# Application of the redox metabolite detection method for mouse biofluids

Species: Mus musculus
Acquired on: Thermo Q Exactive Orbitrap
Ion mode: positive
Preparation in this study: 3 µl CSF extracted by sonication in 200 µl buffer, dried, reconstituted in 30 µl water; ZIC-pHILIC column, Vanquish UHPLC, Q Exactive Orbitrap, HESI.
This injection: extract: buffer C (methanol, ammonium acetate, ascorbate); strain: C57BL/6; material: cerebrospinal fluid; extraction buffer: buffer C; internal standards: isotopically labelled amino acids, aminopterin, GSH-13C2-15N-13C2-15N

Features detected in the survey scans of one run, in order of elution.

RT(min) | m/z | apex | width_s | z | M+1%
19.59 | 835.756 | 7.3e4 | 32 | - | -
19.59 | 780.801 | 7.3e4 | 38 | - | -
19.59 | 795.736 | 6.5e4 | 18 | - | -
19.59 | 274.898 | 6.2e4 | 32 | - | -
19.59 | 464.856 | 5.7e4 | 30 | - | -
19.59 | 803.285 | 3.9e4 | 9 | - | -
19.59 | 593.831 | 3.9e4 | 41 | - | -
19.59 | 615.310 | 3.2e4 | 29 | 2 | 93
19.59 | 128.071 | 2.5e4 | 11 | - | -
19.59 | 316.905 | 2.5e4 | 20 | - | -
19.59 | 127.969 | 2.4e4 | 21 | - | -
19.59 | 657.302 | 2.2e4 | 14 | - | -
19.59 | 153.102 | 1.9e4 | 18 | - | -
19.61 | 711.755 | 1.1e5 | 44 | - | -
19.61 | 709.782 | 1.1e5 | 32 | - | -
19.61 | 645.810 | 1.0e5 | 50 | - | -
19.61 | 729.792 | 9.7e4 | 45 | - | -
19.61 | 793.765 | 8.7e4 | 47 | - | -
19.61 | 740.784 | 8.2e4 | 47 | - | -
19.61 | 866.723 | 6.3e4 | 48 | - | -
19.61 | 441.297 | 4.7e4 | 39 | - | -
19.61 | 102.974 | 4.6e4 | 26 | - | -
19.61 | 139.050 | 4.2e4 | 20 | - | -
19.61 | 261.130 | 3.9e4 | 54 | - | -
19.61 | 142.967 | 3.9e4 | 30 | - | -
19.61 | 188.129 | 2.6e4 | 23 | - | -
19.61 | 83.060 | 2.6e4 | 15 | - | -
19.61 | 73.196 | 2.3e4 | 18 | - | -
19.64 | 928.757 | 1.0e5 | 39 | - | -
19.64 | 217.104 | 8.3e4 | 56 | - | -
19.64 | 897.756 | 7.5e4 | 35 | - | -
19.64 | 753.745 | 7.4e4 | 30 | - | -
19.64 | 466.855 | 6.4e4 | 26 | - | -
19.64 | 800.810 | 6.1e4 | 30 | - | -
19.64 | 206.943 | 5.6e4 | 54 | - | -
19.64 | 601.846 | 5.5e4 | 36 | - | -
19.64 | 554.814 | 4.9e4 | 41 | - | -
19.64 | 312.907 | 4.7e4 | 56 | - | -
19.64 | 853.791 | 4.2e4 | 47 | - | -
19.64 | 229.141 | 4.2e4 | 41 | - | -
19.64 | 98.984 | 4.2e4 | 107 | - | -
19.64 | 912.692 | 3.5e4 | 42 | - | -
19.64 | 317.191 | 3.1e4 | 29 | - | -
19.64 | 659.274 | 2.9e4 | 10 | - | -
19.66 | 771.783 | 1.2e5 | 47 | - | -
19.66 | 932.702 | 1.0e5 | 36 | - | -
19.66 | 855.765 | 1.0e5 | 45 | - | -
19.66 | 910.720 | 9.3e4 | 23 | - | -
19.66 | 751.773 | 8.6e4 | 53 | - | -
19.66 | 393.863 | 7.8e4 | 17 | - | -
19.66 | 488.838 | 7.6e4 | 33 | - | -
19.66 | 643.837 | 7.2e4 | 18 | - | -
19.66 | 382.878 | 6.7e4 | 36 | - | -
19.66 | 497.855 | 6.4e4 | 20 | - | -
19.66 | 908.746 | 6.3e4 | 44 | - | -
19.66 | 360.877 | 5.6e4 | 23 | - | -
19.66 | 128.970 | 5.3e4 | 20 | - | -
19.66 | 572.820 | 5.2e4 | 10 | - | -
19.66 | 811.801 | 5.0e4 | 36 | - | -
19.66 | 859.710 | 4.8e4 | 47 | - | -
19.66 | 610.864 | 4.7e4 | 26 | - | -
19.66 | 895.783 | 4.2e4 | 24 | - | -
19.66 | 899.727 | 3.7e4 | 48 | - | -
19.66 | 794.265 | 2.8e4 | 24 | - | -
19.69 | 623.828 | 1.1e5 | 45 | - | -
19.69 | 667.793 | 1.1e5 | 50 | - | -
19.69 | 612.837 | 9.0e4 | 26 | - | -
19.69 | 815.747 | 8.7e4 | 36 | - | -
19.69 | 234.930 | 8.6e4 | 27 | - | -
19.69 | 875.774 | 8.5e4 | 35 | - | -
19.69 | 727.820 | 8.0e4 | 14 | - | -
19.69 | 358.917 | 6.9e4 | 35 | - | -
19.69 | 274.935 | 6.8e4 | 32 | - | -
19.69 | 700.765 | 6.7e4 | 47 | - | -
19.69 | 877.746 | 5.7e4 | 45 | - | -
19.69 | 769.810 | 5.6e4 | 47 | - | -
19.69 | 901.700 | 5.3e4 | 35 | - | -
19.69 | 884.791 | 5.0e4 | 32 | - | -
19.69 | 890.706 | 4.5e4 | 42 | - | -
19.69 | 378.904 | 4.2e4 | 77 | - | -
19.69 | 234.902 | 3.6e4 | 24 | - | -
19.69 | 721.776 | 3.5e4 | 24 | - | -
19.69 | 317.915 | 3.5e4 | 15 | - | -
19.69 | 719.303 | 2.8e4 | 26 | - | -
19.69 | 332.005 | 2.7e4 | 12 | - | -
19.69 | 133.101 | 2.1e4 | 23 | - | -
19.71 | 435.855 | 1.1e5 | 29 | - | -
19.71 | 833.784 | 1.1e5 | 39 | - | -
19.71 | 707.810 | 1.0e5 | 50 | - | -
19.71 | 848.718 | 9.5e4 | 15 | - | -
19.71 | 572.805 | 7.1e4 | 20 | - | -
19.71 | 625.801 | 6.5e4 | 21 | - | -
19.71 | 135.080 | 5.8e4 | 63 | - | -
19.71 | 235.128 | 4.4e4 | 36 | - | -
19.71 | 84.044 | 3.4e4 | 20 | - | -
19.71 | 193.122 | 3.3e4 | 23 | - | -
19.71 | 519.821 | 3.2e4 | 14 | - | -
19.71 | 487.867 | 3.2e4 | 20 | - | -
19.71 | 131.085 | 2.7e4 | 23 | - | -
19.71 | 236.112 | 2.7e4 | 26 | - | -
